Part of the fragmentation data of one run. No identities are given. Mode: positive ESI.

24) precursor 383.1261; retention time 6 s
289.091,42 213.046,14 197.058,27 181.953,5 121.027,100
119.090,5 96.913,8 93.031,10 81.068,5 65.037,5

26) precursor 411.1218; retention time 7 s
411.122,61 317.075,39 317.062,19 139.912,19 123.077,11
121.026,100 116.054,11 111.078,11 97.097,11 80.942,11

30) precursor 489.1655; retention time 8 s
489.170,100 471.151,27 400.993,27 395.128,27 395.111,42
200.851,15 123.932,15 121.023,27 112.898,15 81.069,15

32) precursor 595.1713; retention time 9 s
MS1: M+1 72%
578.149,100 409.101,100 409.076,100 357.056,57 281.840,57
281.055,57 281.038,57 213.066,100 213.056,100 121.020,57

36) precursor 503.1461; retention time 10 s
409.110,95 409.081,37 317.065,37 281.041,37 241.976,37
133.083,21 123.942,21 121.032,100 96.920,21 89.059,21

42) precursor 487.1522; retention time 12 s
487.158,100 285.834,10 258.817,10 225.996,10 173.899,10
139.917,10 121.021,10 107.965,17 101.080,10 80.944,10

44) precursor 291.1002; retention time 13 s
291.096,100 197.056,39 182.070,61 169.072,39 121.029,39
105.030,39 91.050,22 88.019,22 79.050,22 69.068,22

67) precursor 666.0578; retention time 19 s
514.060,100 501.061,33 501.033,33 494.037,44 374.997,22
373.008,22 359.005,22 357.011,22 357.000,22 263.067,22

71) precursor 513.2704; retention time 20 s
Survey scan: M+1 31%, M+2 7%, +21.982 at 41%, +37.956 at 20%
513.263,100 457.198,20 457.174,10 327.193,5 307.123,5
307.103,10 307.093,5 133.081,5 89.057,5 57.065,5

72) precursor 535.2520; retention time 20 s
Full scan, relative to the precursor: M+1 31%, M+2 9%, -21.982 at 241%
507.286,9 329.082,100

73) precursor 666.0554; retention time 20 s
666.057,100 663.999,3 514.082,3 514.066,5 509.013,3
501.074,3 501.042,7 263.064,3 263.044,3 233.051,2

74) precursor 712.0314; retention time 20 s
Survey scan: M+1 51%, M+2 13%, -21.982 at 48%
712.213,50 712.090,50 712.067,100 712.026,100 711.996,50

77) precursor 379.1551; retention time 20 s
267.043,33 267.029,100 267.011,33 57.066,33

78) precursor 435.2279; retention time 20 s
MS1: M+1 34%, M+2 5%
379.181,67 379.159,67 323.119,33 323.086,100 323.076,67
267.040,100 267.027,67 231.069,33 149.100,100 57.070,33

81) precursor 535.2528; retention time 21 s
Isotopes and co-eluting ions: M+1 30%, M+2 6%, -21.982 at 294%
329.092,100 325.221,7 234.164,7

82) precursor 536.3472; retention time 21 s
415.026,32 341.024,13 341.011,19 330.095,13 329.090,36
326.959,13 281.055,100 223.061,13 221.078,19 147.063,32

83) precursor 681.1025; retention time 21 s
681.101,100 664.071,50

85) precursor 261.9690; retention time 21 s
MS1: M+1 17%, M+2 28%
116.057,100 88.029,75

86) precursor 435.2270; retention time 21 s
379.161,32 379.140,16 323.114,100 267.047,32 267.034,32
149.086,32 109.067,16 57.073,16

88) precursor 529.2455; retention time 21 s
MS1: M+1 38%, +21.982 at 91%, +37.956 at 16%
529.266,100 529.227,100 529.201,50

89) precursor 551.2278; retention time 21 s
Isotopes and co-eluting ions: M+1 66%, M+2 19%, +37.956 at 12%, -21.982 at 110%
551.233,40 345.058,100

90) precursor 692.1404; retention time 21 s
692.191,50 692.125,100 692.099,25 692.051,25

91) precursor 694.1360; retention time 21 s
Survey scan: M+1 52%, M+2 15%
694.138,100 650.163,1 578.190,1 578.163,1 578.132,1
551.233,1 431.092,1 419.078,1 418.075,1 373.022,1

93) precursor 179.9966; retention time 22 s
138.098,5 137.067,9 116.054,14 107.048,5 88.025,76
77.039,5 59.991,100 57.070,5 45.032,5

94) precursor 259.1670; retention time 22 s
203.104,50 101.060,100 83.048,50 57.071,100

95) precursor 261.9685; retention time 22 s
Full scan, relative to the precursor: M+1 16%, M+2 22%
245.072,12 203.080,12 180.000,12 116.052,100 88.019,75
59.988,37

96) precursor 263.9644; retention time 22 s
219.039,50 116.057,100 101.060,50 95.082,50

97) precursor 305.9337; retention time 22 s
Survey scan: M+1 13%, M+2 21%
223.971,50 116.052,50 88.023,100 59.991,50

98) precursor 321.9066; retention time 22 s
281.034,100 167.063,100

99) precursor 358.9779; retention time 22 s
239.965,33 116.054,100 69.033,33

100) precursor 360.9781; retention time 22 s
116.055,100

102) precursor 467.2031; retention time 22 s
355.089,100 355.073,100 311.086,50 311.073,100 242.945,50
198.962,100

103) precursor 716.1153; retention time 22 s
716.111,100 672.153,33 395.008,33

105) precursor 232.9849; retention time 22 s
162.094,100 161.085,86 134.091,21 133.095,11 100.079,11

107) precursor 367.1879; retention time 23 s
213.161,100 159.126,100 145.093,100 111.116,100 70.063,100

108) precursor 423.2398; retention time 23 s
142.938,100

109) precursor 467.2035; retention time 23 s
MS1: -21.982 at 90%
467.210,65 355.094,16 355.075,100 311.103,16 311.086,16
198.958,16 71.082,16

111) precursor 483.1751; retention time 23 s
363.181,67 363.163,100 307.130,33 307.086,33 283.177,67
251.048,33 133.084,33

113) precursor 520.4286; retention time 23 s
520.429,47 475.309,36 473.436,36 473.414,24 419.239,59
419.219,59 363.189,36 363.173,59 363.144,24 46.066,100

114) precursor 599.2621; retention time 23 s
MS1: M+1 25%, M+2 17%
599.267,80 419.236,20 311.128,100 142.935,20

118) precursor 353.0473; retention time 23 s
312.343,33 273.107,67 273.091,100 273.063,17 271.093,17
116.048,17 109.099,17

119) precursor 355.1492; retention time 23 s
274.095,9 273.095,28 261.022,100 197.075,7 197.067,7
197.056,9 181.063,9 153.076,7 153.003,12 141.073,7

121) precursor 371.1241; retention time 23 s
353.045,37 266.999,37 129.051,100 111.044,37 89.064,18
89.055,18 73.048,37 73.041,18 69.066,18 45.031,18

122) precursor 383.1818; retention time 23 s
355.081,50 142.931,100

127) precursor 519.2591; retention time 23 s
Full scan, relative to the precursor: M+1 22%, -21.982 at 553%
497.278,100 407.171,100 281.043,100

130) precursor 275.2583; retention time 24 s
257.273,50 127.076,50 57.075,100 43.050,50

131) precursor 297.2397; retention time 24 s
281.046,40 265.033,40 265.010,40 148.031,40 116.057,80
116.048,80 88.026,100 76.949,20 72.076,40 59.987,40

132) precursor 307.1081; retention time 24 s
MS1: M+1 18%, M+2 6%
251.039,67 213.064,33 213.056,100 121.026,33

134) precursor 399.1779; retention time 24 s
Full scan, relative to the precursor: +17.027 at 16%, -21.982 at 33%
399.177,100 129.046,12 101.059,12

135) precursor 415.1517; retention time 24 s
326.944,9 172.115,9 119.081,100 89.060,18 45.031,9

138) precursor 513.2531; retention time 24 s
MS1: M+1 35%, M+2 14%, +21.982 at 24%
513.324,25 513.283,100 513.263,100 513.222,25

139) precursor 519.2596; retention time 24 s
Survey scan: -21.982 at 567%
399.194,50 316.105,50 281.055,100

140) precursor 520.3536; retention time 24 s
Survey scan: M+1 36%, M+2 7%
475.306,45 473.454,15 419.279,15 419.242,45 419.222,30
363.192,15 363.168,45 307.111,30 46.065,100

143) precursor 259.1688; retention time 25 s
259.172,67 203.110,100 188.074,33 119.049,33 57.072,33

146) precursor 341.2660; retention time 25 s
341.271,100 323.091,25 265.074,25 165.069,25 93.069,25

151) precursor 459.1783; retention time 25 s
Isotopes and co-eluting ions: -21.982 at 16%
459.177,100 403.199,20 376.817,10 89.057,10

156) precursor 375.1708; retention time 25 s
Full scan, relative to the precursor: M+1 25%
357.091,50 319.107,100 280.965,50 263.069,50 263.060,100
263.035,100

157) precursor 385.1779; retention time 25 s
385.285,100 385.205,14 385.189,36 385.169,40

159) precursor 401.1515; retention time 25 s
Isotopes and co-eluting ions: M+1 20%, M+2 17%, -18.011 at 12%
401.246,100 401.159,100 401.145,100

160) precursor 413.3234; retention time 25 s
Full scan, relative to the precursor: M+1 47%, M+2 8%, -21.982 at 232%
413.319,100 372.167,40 372.140,20

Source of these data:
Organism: Homo sapiens
MS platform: ABI Sciex 6600 TripleTOF
Sample: genotype: wild type; material: Cultured cells; strain: PLC/PRF/5 (PLC) hepatocellular carcinoma cell line; chromatography: HILIC; ACQUITY UPLC BEH Amide (100 x 2.1mm,1.7um)
Data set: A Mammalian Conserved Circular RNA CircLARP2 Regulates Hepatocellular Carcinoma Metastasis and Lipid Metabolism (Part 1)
